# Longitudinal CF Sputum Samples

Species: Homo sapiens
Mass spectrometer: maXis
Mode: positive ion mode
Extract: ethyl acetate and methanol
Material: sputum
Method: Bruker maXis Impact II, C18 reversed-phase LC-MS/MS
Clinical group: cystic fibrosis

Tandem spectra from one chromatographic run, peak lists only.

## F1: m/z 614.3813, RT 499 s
552.339 [303]
549.413 [325]
522.506 [340]
521.616 [356]
521.512 [2546]
520.508 [5962]
504.308 [272]
503.500 [620]
502.499 [704]
502.440 [325]
490.497 [670]
367.136 [340]
366.140 [3601]
366.038 [393]
348.130 [730]
297.115 [280]
282.273 [1021]
280.248 [378]
266.275 [291]
265.268 [2900]
264.268 [10000]
256.258 [356]
252.266 [1285]
204.086 [5225]
186.075 [3594]
169.051 [276]
168.064 [7095]
167.116 [337]
145.146 [299]
145.066 [325]
144.063 [919]
139.062 [537]
138.054 [9507]
127.055 [306]
91.040 [356]
81.072 [367]

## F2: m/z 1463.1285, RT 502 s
1231.415 [230]
807.574 [252]
802.652 [244]
801.644 [331]
787.589 [224]
783.562 [247]
766.572 [353]
763.590 [353]
762.588 [1555]
761.588 [4561]
760.709 [457]
760.582 [10000]
759.578 [2407]
758.889 [219]
758.566 [3081]
747.613 [266]
746.606 [476]
746.569 [266]
743.548 [210]
742.577 [314]
736.569 [1009]
735.576 [2673]
734.805 [221]
734.701 [230]
734.565 [6152]
732.553 [515]
731.588 [210]
725.535 [353]
721.536 [263]
720.595 [350]
720.559 [350]
690.560 [233]
689.570 [558]
185.076 [244]
184.072 [1270]
124.999 [476]

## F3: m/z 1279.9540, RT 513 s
807.553 [240]
787.602 [321]
786.598 [688]
785.602 [220]
784.576 [433]
780.552 [533]
768.608 [237]
762.586 [731]
761.668 [336]
761.585 [3699]
760.685 [218]
760.580 [10000]
759.571 [1482]
758.568 [3086]
756.545 [327]
734.562 [265]
721.581 [251]
564.440 [278]
520.382 [265]
494.365 [222]
366.127 [248]
184.073 [2209]

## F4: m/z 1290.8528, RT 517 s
763.600 [249]
762.592 [1189]
761.586 [4336]
760.583 [10000]
759.575 [1437]
758.567 [3738]
757.550 [287]
756.548 [489]
564.441 [256]
185.076 [249]
184.073 [2205]

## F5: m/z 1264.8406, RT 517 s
796.624 [204]
792.582 [303]
786.584 [573]
782.567 [458]
772.625 [285]
770.599 [265]
761.588 [206]
760.574 [433]
758.562 [251]
757.562 [277]
747.586 [366]
746.602 [450]
736.573 [865]
735.573 [3853]
734.568 [10000]
734.472 [255]
733.558 [371]
732.552 [837]
564.434 [443]
185.074 [220]
184.073 [2566]

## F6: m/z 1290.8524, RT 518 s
814.678 [363]
809.611 [339]
786.606 [293]
785.595 [341]
784.590 [372]
782.560 [791]
780.574 [262]
775.639 [231]
771.604 [266]
770.596 [483]
769.591 [253]
768.587 [250]
766.592 [255]
762.604 [1053]
761.586 [4976]
760.585 [10000]
759.573 [2302]
758.569 [4944]
757.575 [222]
756.555 [295]
746.606 [472]
744.595 [273]
742.561 [246]
735.572 [237]
734.578 [339]
720.589 [337]
564.439 [476]
185.077 [262]
184.073 [3052]

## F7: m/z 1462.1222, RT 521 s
797.616 [277]
796.628 [677]
788.557 [245]
784.585 [232]
763.580 [570]
762.590 [1547]
761.589 [4829]
760.581 [10000]
759.576 [1342]
758.569 [4575]
757.564 [449]
748.619 [304]
745.592 [297]
744.580 [293]
736.575 [637]
735.568 [2474]
734.569 [4749]
720.576 [345]
718.575 [258]
689.554 [247]
184.073 [1931]

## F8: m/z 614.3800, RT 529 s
612.432 [2277]
554.362 [1149]
553.361 [3997]
524.352 [446]
521.507 [3418]
520.505 [4248]
505.504 [694]
504.505 [814]
503.494 [1167]
502.496 [3337]
491.502 [504]
367.138 [553]
366.139 [3259]
316.086 [398]
282.277 [2507]
266.273 [782]
265.271 [2476]
264.268 [10000]
264.188 [522]
256.271 [424]
250.140 [376]
230.101 [464]
205.112 [363]
204.086 [7925]
187.081 [420]
186.074 [4045]
175.152 [446]
169.067 [442]
168.064 [6372]
144.063 [637]
140.070 [451]
139.061 [1167]
138.054 [8765]
126.054 [473]
98.056 [570]
97.029 [393]

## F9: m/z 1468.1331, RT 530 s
1468.143 [4443]
1466.161 [3708]
1466.095 [2151]
1465.192 [2151]
1464.208 [1194]
807.564 [1080]
806.565 [2115]
786.605 [1451]
774.631 [1531]
771.619 [1451]
770.601 [2035]
768.587 [2212]
767.577 [1053]
766.565 [2893]
764.521 [1248]
763.596 [2930]
762.591 [3665]
761.588 [9956]
760.575 [6675]
758.561 [1893]
747.608 [2983]
746.600 [4443]
744.592 [2018]
736.576 [2629]
735.568 [4753]
734.567 [10000]
724.515 [1849]
721.589 [2345]
720.587 [4929]
718.575 [1044]
717.595 [1345]
714.504 [1425]
605.552 [1451]
363.268 [911]
186.074 [1017]
184.071 [2593]

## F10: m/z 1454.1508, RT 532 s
1454.155 [3740]
1452.228 [795]
1452.144 [817]
806.569 [803]
795.612 [825]
794.608 [1348]
788.597 [886]
787.601 [2522]
786.607 [2695]
785.598 [863]
767.571 [825]
761.594 [1014]
760.591 [1771]
758.583 [1340]
756.568 [795]
754.577 [1650]
752.562 [977]
751.540 [939]
748.615 [2346]
747.605 [2588]
746.603 [1521]
746.564 [856]
735.561 [1575]
734.570 [10000]
730.577 [1272]
729.559 [1324]
728.562 [1938]
725.532 [1840]
724.521 [1151]
722.596 [1256]
721.600 [1438]
720.589 [1461]
704.554 [878]
702.541 [1674]
186.086 [848]
184.074 [3740]

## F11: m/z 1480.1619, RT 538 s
1480.169 [9341]
1478.167 [2883]
1477.205 [1376]
1476.126 [1041]
802.515 [974]
784.597 [1315]
783.589 [980]
782.564 [1538]
781.596 [1295]
780.576 [1172]
774.631 [2969]
766.572 [998]
762.593 [1494]
761.586 [5356]
760.581 [10000]
759.577 [3359]
758.566 [7646]
756.564 [1482]
755.583 [1203]
754.564 [1531]
753.562 [1097]
752.552 [1909]
750.538 [2189]
749.625 [1500]
748.608 [1774]
746.608 [1494]
735.572 [3186]
734.567 [9263]
724.521 [1649]
720.594 [1072]
704.569 [1122]
702.541 [1705]
594.478 [917]
362.281 [2021]
361.272 [955]
184.075 [4905]

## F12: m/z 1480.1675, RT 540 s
1480.173 [4373]
1478.170 [1818]
1477.190 [925]
1477.132 [713]
813.689 [550]
786.630 [663]
784.580 [900]
782.561 [709]
780.557 [1497]
778.556 [684]
775.644 [742]
774.632 [846]
766.569 [546]
762.584 [671]
761.647 [513]
761.589 [3831]
760.583 [10000]
759.572 [1655]
758.571 [5352]
756.561 [804]
755.568 [638]
754.640 [671]
754.568 [975]
750.548 [946]
748.613 [605]
747.589 [671]
746.600 [842]
735.573 [3210]
734.572 [5117]
732.550 [1317]
730.565 [771]
728.552 [850]
720.594 [642]
703.562 [779]
364.265 [621]
184.080 [1038]

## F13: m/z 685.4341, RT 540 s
685.435 [10000]
665.483 [240]
655.493 [265]
618.532 [323]
560.499 [426]
557.386 [389]
553.317 [368]
546.479 [401]
466.411 [252]
454.216 [281]
412.163 [418]
402.212 [257]
397.191 [364]
382.163 [348]
340.284 [265]
339.283 [327]
329.153 [236]
311.258 [281]
293.093 [248]
279.272 [339]
255.127 [368]
253.110 [476]
237.122 [484]
235.135 [364]
211.045 [352]
185.100 [476]
184.072 [6099]
168.069 [426]
144.072 [385]
138.055 [914]
137.054 [319]
124.978 [406]
123.115 [240]
119.084 [281]
57.051 [323]

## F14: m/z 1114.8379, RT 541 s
810.685 [269]
810.586 [278]
809.594 [550]
808.581 [645]
807.576 [257]
797.622 [550]
794.597 [269]
793.588 [426]
792.578 [299]
790.567 [355]
787.609 [346]
786.595 [287]
785.597 [402]
784.577 [1711]
784.504 [272]
783.566 [4041]
782.566 [10000]
781.548 [1044]
780.545 [1907]
770.589 [399]
768.582 [964]
761.586 [319]
760.600 [970]
759.597 [263]
757.555 [775]
756.547 [839]
734.575 [352]
723.495 [718]
721.497 [370]
718.906 [302]
635.436 [272]
484.288 [254]
207.110 [263]
184.075 [1381]
146.995 [266]
86.097 [299]

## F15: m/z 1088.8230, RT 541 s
848.677 [610]
794.590 [903]
793.594 [550]
784.576 [1054]
783.673 [557]
783.576 [821]
782.570 [2808]
780.552 [1566]
772.515 [535]
768.573 [1107]
767.574 [700]
760.589 [881]
759.575 [1559]
758.578 [1144]
757.558 [3171]
756.985 [655]
756.548 [10000]
755.531 [1483]
743.597 [1597]
742.570 [557]
734.547 [1212]
713.445 [527]
698.484 [1167]
697.469 [1626]
605.549 [806]
602.415 [625]
574.498 [520]
496.354 [542]
491.337 [617]
427.334 [753]
392.298 [565]
361.273 [956]
339.280 [527]
297.147 [745]
194.114 [632]
184.071 [5947]

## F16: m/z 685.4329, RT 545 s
685.434 [10000]
665.447 [281]
664.476 [249]
639.386 [236]
554.337 [258]
553.334 [322]
552.328 [485]
514.405 [233]
501.458 [220]
497.270 [584]
464.351 [233]
447.205 [239]
425.217 [424]
393.223 [246]
371.164 [360]
339.284 [715]
329.138 [335]
325.285 [335]
305.107 [236]
301.291 [312]
253.152 [278]
253.096 [220]
242.023 [226]
239.089 [322]
229.144 [246]
227.207 [376]
227.116 [348]
221.124 [233]
201.123 [341]
191.170 [262]
189.159 [220]
185.090 [329]
184.072 [6123]
173.081 [338]
143.104 [271]
111.084 [297]

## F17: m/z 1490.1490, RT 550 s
1490.158 [524]
1488.137 [335]
826.686 [377]
789.610 [444]
788.622 [790]
787.602 [2131]
786.596 [4543]
785.595 [706]
784.580 [1458]
782.564 [440]
775.657 [326]
774.638 [501]
772.615 [537]
771.600 [320]
770.601 [867]
766.575 [933]
763.612 [265]
762.596 [1722]
761.591 [5415]
760.583 [10000]
759.577 [1274]
758.564 [2710]
757.547 [402]
756.562 [291]
746.596 [699]
745.591 [497]
744.588 [375]
736.584 [516]
735.572 [1240]
734.568 [2839]
720.599 [291]
704.560 [556]
703.579 [522]
702.538 [798]
185.079 [368]
184.075 [1028]

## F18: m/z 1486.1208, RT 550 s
1484.185 [421]
1483.191 [278]
1483.100 [253]
1481.170 [336]
822.643 [209]
788.598 [429]
787.602 [1306]
786.600 [2556]
785.589 [837]
784.584 [1860]
783.562 [302]
782.553 [272]
780.592 [251]
770.587 [253]
768.567 [213]
766.577 [342]
763.583 [227]
762.595 [1367]
761.586 [4346]
760.581 [10000]
759.571 [2010]
758.573 [4045]
757.564 [451]
756.541 [592]
754.576 [429]
746.611 [523]
736.567 [477]
735.568 [1803]
734.560 [3870]
732.559 [324]
730.565 [266]
720.574 [258]
704.586 [274]
703.576 [255]
513.193 [354]
184.073 [1509]

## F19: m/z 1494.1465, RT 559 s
1494.145 [10000]
1492.147 [5679]
1491.165 [1081]
1490.160 [1688]
792.601 [1453]
789.610 [881]
788.615 [2134]
787.591 [1619]
786.597 [2357]
784.596 [1396]
782.571 [795]
777.651 [938]
774.627 [1602]
773.621 [1373]
772.612 [1396]
770.603 [2197]
768.601 [1493]
762.594 [1196]
761.583 [4119]
760.581 [5693]
759.560 [961]
758.548 [1110]
750.537 [955]
749.619 [1390]
747.603 [1047]
746.601 [2059]
745.597 [995]
742.592 [767]
735.573 [1670]
734.558 [1350]
725.564 [1888]
705.582 [1710]
704.573 [5420]
703.572 [5396]
702.533 [1940]
184.073 [4543]

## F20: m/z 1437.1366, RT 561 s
1437.140 [5112]
1435.133 [670]
918.640 [400]
917.646 [316]
837.969 [488]
819.643 [353]
809.618 [330]
808.573 [321]
805.665 [307]
798.638 [400]
789.622 [381]
774.640 [307]
761.586 [1367]
760.588 [632]
758.562 [316]
754.626 [483]
736.584 [739]
735.574 [2115]
734.571 [4050]
732.548 [1009]
725.602 [553]
725.549 [1357]
721.490 [298]
720.589 [316]
719.580 [302]
714.546 [302]
706.559 [460]
705.582 [2627]
704.574 [7793]
703.571 [10000]
701.867 [339]
689.535 [293]
364.263 [497]
359.255 [521]
282.053 [432]
184.072 [4482]

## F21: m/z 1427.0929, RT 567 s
1425.187 [395]
1424.157 [446]
1423.163 [446]
760.583 [325]
726.558 [286]
725.555 [1009]
724.522 [248]
705.572 [1004]
704.574 [4473]
703.573 [10000]
184.073 [1964]

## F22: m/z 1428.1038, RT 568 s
727.562 [236]
726.560 [238]
725.572 [257]
724.523 [231]
706.583 [273]
705.576 [845]
704.577 [4751]
703.572 [10000]
185.078 [267]
184.072 [2361]

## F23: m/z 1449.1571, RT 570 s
1447.159 [561]
787.609 [251]
786.588 [251]
750.548 [253]
747.609 [256]
746.601 [337]
744.599 [217]
734.576 [291]
727.555 [221]
726.559 [301]
725.547 [558]
724.512 [221]
721.580 [388]
720.582 [597]
705.575 [613]
704.575 [2798]
703.574 [10000]
702.554 [317]
184.071 [1411]

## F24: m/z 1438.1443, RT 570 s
1438.148 [4607]
1436.125 [380]
1435.136 [841]
1428.173 [304]
1407.156 [456]
1082.806 [309]
875.660 [291]
827.642 [277]
826.692 [322]
798.763 [300]
786.574 [362]
783.583 [358]
782.560 [546]
774.618 [537]
760.580 [684]
736.580 [573]
735.570 [3125]
734.565 [4822]
727.559 [358]
726.554 [604]
725.550 [917]
720.563 [434]
718.566 [595]
705.580 [3242]
704.772 [380]
704.577 [6963]
703.742 [555]
703.573 [10000]
685.538 [340]
679.524 [268]
662.564 [434]
565.433 [380]
202.168 [340]
185.070 [322]
184.073 [6729]
86.101 [617]

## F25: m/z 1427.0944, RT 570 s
1425.164 [401]
1424.145 [381]
726.564 [462]
725.552 [804]
724.527 [263]
720.582 [210]
705.576 [819]
704.577 [3560]
703.573 [10000]
702.546 [247]
364.264 [238]
184.074 [2460]

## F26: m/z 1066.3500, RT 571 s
1009.508 [473]
848.564 [856]
820.609 [734]
807.763 [522]
782.557 [1174]
780.550 [865]
768.582 [465]
761.591 [595]
756.569 [530]
728.569 [579]
727.590 [1232]
726.561 [3948]
725.698 [595]
725.561 [7529]
712.494 [579]
705.585 [1550]
704.582 [7227]
703.647 [530]
703.571 [10000]
605.556 [579]
585.567 [522]
484.283 [579]
457.408 [587]
366.129 [710]
339.287 [571]
265.271 [1036]
185.081 [522]
184.073 [3655]

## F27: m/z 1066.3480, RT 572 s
817.601 [620]
811.593 [773]
808.575 [1403]
807.541 [620]
806.562 [1440]
783.576 [1488]
782.570 [2996]
780.556 [706]
778.578 [630]
766.631 [792]
761.555 [563]
751.524 [553]
748.633 [754]
726.564 [2395]
725.551 [5508]
705.593 [716]
704.575 [5269]
703.576 [10000]
584.557 [611]
577.569 [592]
540.531 [687]
521.509 [611]
184.075 [2452]

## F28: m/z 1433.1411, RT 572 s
735.564 [258]
734.564 [714]
725.552 [961]
720.596 [206]
705.580 [2021]
704.663 [254]
704.576 [5044]
703.573 [10000]
702.533 [223]
184.073 [1202]

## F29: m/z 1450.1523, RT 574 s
1450.167 [713]
1448.170 [432]
1447.149 [234]
760.583 [312]
750.543 [231]
746.593 [360]
727.571 [210]
726.558 [832]
725.556 [1146]
724.521 [369]
721.568 [283]
720.592 [448]
705.577 [660]
704.578 [4727]
703.574 [10000]
702.536 [234]
392.289 [222]
184.073 [1688]

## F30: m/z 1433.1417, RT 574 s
1433.156 [222]
760.579 [228]
734.573 [630]
726.551 [456]
725.563 [367]
706.578 [392]
705.578 [1699]
704.573 [5044]
703.574 [10000]
185.073 [228]
184.074 [928]

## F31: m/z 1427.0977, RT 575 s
1424.155 [390]
1423.170 [319]
728.564 [205]
726.556 [388]
725.545 [494]
724.528 [258]
720.577 [275]
705.578 [1165]
704.580 [3687]
703.573 [10000]
184.073 [1398]

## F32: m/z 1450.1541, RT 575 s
1450.160 [552]
1448.162 [253]
1447.130 [239]
1407.145 [220]
760.580 [251]
746.599 [529]
744.611 [245]
726.565 [220]
725.560 [652]
724.521 [315]
721.600 [223]
720.585 [961]
705.564 [443]
704.578 [3442]
703.574 [10000]
184.073 [1700]

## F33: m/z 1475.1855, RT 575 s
1475.182 [5029]
1473.251 [994]
1473.162 [1273]
836.664 [652]
775.682 [676]
774.630 [1409]
773.633 [660]
772.632 [2839]
770.613 [970]
761.589 [1368]
760.598 [1130]
759.595 [986]
758.570 [851]
756.559 [787]
752.553 [652]
751.554 [883]
750.528 [1074]
749.613 [795]
748.623 [1002]
747.613 [2228]
747.554 [716]
746.599 [1790]
736.594 [700]
735.566 [891]
734.561 [1098]
733.543 [700]
728.596 [676]
726.592 [1225]
726.548 [1504]
725.547 [4885]
724.531 [1026]
718.538 [931]
705.591 [1774]
704.577 [7852]
703.574 [10000]
184.071 [4844]

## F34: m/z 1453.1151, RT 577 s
1451.179 [359]
1450.156 [484]
1449.187 [224]
1407.133 [249]
809.590 [279]
787.595 [205]
750.540 [225]
748.620 [316]
747.629 [213]
746.608 [246]
735.576 [201]
734.562 [471]
727.561 [225]
726.543 [587]
725.558 [933]
724.519 [499]
706.581 [417]
705.581 [1055]
704.576 [4678]
703.573 [10000]
702.537 [364]
185.075 [349]
184.073 [2756]
85.059 [213]

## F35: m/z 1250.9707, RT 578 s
1247.754 [217]
811.610 [276]
808.576 [386]
795.608 [380]
794.579 [213]
792.576 [235]
786.609 [358]
782.556 [295]
774.628 [330]
772.612 [342]
768.578 [257]
762.572 [267]
760.607 [320]
758.568 [239]
756.543 [461]
734.551 [254]
725.557 [515]
706.626 [317]
706.574 [446]
705.581 [1746]
704.966 [308]
704.785 [229]
704.577 [4211]
703.575 [10000]
702.539 [477]
691.577 [239]
648.333 [261]
607.348 [210]
538.302 [254]
392.297 [245]
389.271 [210]
366.137 [239]
339.296 [496]
185.074 [283]
184.197 [223]
184.074 [4136]

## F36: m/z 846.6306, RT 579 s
846.637 [672]
844.611 [316]
791.585 [396]
790.576 [311]
789.573 [1362]
788.564 [408]
787.556 [582]
665.585 [205]
663.559 [304]
643.603 [236]
185.077 [313]
184.073 [10000]
146.982 [379]

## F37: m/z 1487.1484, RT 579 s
1487.160 [1436]
968.662 [499]
850.678 [468]
840.699 [493]
826.651 [610]
809.703 [542]
803.698 [487]
787.592 [1257]
786.603 [3938]
785.586 [1484]
784.592 [1078]
782.562 [986]
775.643 [561]
768.547 [555]
766.579 [604]
762.609 [820]
761.587 [4263]
760.583 [8374]
758.555 [1195]
757.573 [832]
756.550 [1035]
747.596 [468]
744.588 [487]
736.579 [1085]
735.584 [924]
734.574 [2384]
727.574 [579]
726.559 [703]
725.533 [807]
720.579 [567]
705.591 [764]
704.579 [4185]
703.573 [10000]
204.178 [591]
186.076 [610]
184.074 [3525]

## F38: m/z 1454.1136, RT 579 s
1452.130 [304]
1451.151 [211]
1450.152 [216]
1428.142 [272]
1423.154 [209]
1407.120 [211]
833.606 [204]
782.561 [502]
756.534 [297]
753.566 [234]
746.600 [222]
734.577 [445]
730.864 [216]
730.568 [293]
728.544 [311]
726.557 [463]
725.563 [1307]
724.523 [409]
706.587 [399]
705.586 [938]
704.574 [5420]
703.572 [10000]
702.548 [231]
484.273 [220]
392.292 [207]
337.276 [275]
185.074 [218]
184.073 [706]

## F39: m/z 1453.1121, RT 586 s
1451.271 [278]
1451.192 [241]
1451.136 [278]
1450.174 [559]
1449.127 [251]
1408.125 [214]
1407.145 [229]
1406.149 [241]
768.604 [222]
748.620 [283]
747.582 [217]
737.580 [202]
735.575 [315]
734.568 [305]
731.569 [340]
726.559 [801]
725.661 [281]
725.552 [1658]
724.529 [241]
720.566 [328]
705.571 [308]
705.508 [212]
704.698 [219]
704.573 [4119]
703.675 [273]
703.571 [10000]
365.272 [227]
362.277 [207]
184.136 [261]
184.072 [2214]

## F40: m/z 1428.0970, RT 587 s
1426.145 [296]
1425.286 [228]
1425.184 [231]
1406.132 [252]
902.717 [240]
882.746 [207]
848.665 [234]
822.624 [210]
810.620 [255]
809.613 [216]
808.595 [210]
803.520 [219]
782.559 [210]
758.564 [237]
757.591 [373]
728.550 [275]
727.559 [408]
726.544 [870]
725.563 [1057]
724.517 [533]
705.572 [1092]
704.576 [4534]
703.571 [10000]
365.246 [219]
184.072 [1483]
105.110 [260]
